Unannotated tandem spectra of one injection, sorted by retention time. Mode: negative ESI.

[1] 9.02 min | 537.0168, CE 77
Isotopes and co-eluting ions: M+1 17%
{141.0171, 100}
{127.0015, 73}
{59.0139, 68}
{209.0051, 4}
{223.0206, 3}

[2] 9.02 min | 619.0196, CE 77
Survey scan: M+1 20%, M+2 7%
{141.0171, 100}
{127.0015, 62}
{209.0043, 9}
{223.0207, 8}
{291.0075, 3}

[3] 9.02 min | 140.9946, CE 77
{59.0139, 100}

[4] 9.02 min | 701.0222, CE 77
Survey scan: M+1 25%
{141.0171, 100}
{127.0014, 54}
{223.0202, 10}
{209.0031, 7}
{291.0083, 7}
{305.0233, 4}

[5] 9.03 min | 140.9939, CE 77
{59.0139, 100}

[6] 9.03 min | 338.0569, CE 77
{92.0476, 100}
{59.0140, 32}
{174.0518, 25}
{141.0178, 9}

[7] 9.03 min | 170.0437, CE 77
{88.0405, 100}
{59.0140, 9}
{153.0666, 3}
{68.1017, 3}

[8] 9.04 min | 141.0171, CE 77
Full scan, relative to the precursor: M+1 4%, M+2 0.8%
{59.0140, 100}

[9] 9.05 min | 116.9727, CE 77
{59.0141, 100}
{73.0297, 42}
{99.9264, 31}

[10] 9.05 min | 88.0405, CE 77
{88.0405, 100}
{40.0284, 4}

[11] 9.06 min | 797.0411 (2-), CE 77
{305.0230, 100}
{223.0200, 93}
{387.0256, 20}
{253.2165, 4}
{222.9918, 4}
{890.7103, 4}
{973.2450, 3}
{367.6070, 3}
{224.2272, 3}
{315.1797, 2}

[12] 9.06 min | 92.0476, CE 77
{92.0476, 100}
{75.5443, 1}
{44.7329, 1}
{76.9903, 1}
{80.1801, 1}

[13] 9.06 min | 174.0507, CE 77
{92.0476, 100}
{59.0140, 9}
{155.9474, 2}
{87.1637, 2}
{79.7503, 2}
{53.8868, 2}

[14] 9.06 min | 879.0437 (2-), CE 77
{305.0233, 100}
{223.0200, 77}
{387.0262, 32}
{223.0463, 6}
{305.0654, 5}
{469.0311, 4}
{1274.5670, 4}
{181.4809, 4}
{386.9361, 4}
{273.1195, 4}
{531.7542, 3}
{155.9442, 3}
{369.8084, 3}

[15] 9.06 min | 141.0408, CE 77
{59.0139, 100}

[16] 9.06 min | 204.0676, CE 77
{122.0646, 100}
{76.0315, 67}
{59.0139, 2}

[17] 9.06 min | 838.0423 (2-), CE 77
{1264.0394, 100}
{437.0471, 92}
{322.0334, 83}
{980.7884, 79}
{502.0078, 78}

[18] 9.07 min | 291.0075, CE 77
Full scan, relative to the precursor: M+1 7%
{59.0139, 100}
{127.0014, 48}
{141.0171, 21}
{64.2375, 2}

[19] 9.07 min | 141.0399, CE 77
{59.0139, 100}

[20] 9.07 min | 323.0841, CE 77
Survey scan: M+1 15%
{159.0777, 100}
{88.0405, 10}
{270.4436, 6}
{92.3911, 6}
{115.0879, 5}
{321.4434, 5}

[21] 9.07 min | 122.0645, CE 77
{76.0316, 100}
{122.0648, 18}

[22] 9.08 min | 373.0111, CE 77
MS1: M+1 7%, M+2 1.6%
{127.0015, 100}
{59.0139, 99}
{141.0172, 76}

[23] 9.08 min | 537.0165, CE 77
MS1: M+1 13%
{141.0171, 100}
{127.0015, 79}
{59.0139, 53}
{209.0051, 6}
{223.0212, 6}

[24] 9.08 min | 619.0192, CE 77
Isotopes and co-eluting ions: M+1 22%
{141.0172, 100}
{127.0014, 63}
{223.0201, 6}
{209.0047, 5}
{291.0103, 4}
{76.9689, 3}
{136.8505, 2}

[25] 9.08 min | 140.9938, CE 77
{59.0139, 100}

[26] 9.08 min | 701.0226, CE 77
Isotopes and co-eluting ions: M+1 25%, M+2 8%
{141.0172, 100}
{127.0015, 51}
{223.0199, 9}
{209.0044, 5}
{291.0077, 5}
{305.0237, 3}
{675.5756, 3}
{163.9211, 2}
{413.0285, 2}

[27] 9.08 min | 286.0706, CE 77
{122.0646, 100}
{76.0315, 37}
{204.0671, 9}
{87.9545, 8}
{61.0620, 7}

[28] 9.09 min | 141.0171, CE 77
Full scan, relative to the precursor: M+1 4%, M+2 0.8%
{59.0139, 100}

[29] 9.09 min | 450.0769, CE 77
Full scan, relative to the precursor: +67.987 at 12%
{122.0646, 100}
{204.0679, 30}
{76.0313, 13}
{59.0138, 12}
{141.0173, 6}
{181.2052, 3}
{172.0245, 2}
{402.0879, 2}
{67.8828, 2}

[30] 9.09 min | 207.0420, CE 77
{61.9885, 100}
{122.0646, 13}
{76.0317, 7}

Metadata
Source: Escherichia coli
Acquired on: Thermo Orbitrap Exploris 240
Preparation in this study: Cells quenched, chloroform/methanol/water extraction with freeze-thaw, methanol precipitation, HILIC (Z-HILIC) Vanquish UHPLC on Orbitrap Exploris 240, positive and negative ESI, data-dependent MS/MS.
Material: bacterial cell pellet
Strain: clinical isolate
Time: 2 h
Dose: 4x MIC
Project: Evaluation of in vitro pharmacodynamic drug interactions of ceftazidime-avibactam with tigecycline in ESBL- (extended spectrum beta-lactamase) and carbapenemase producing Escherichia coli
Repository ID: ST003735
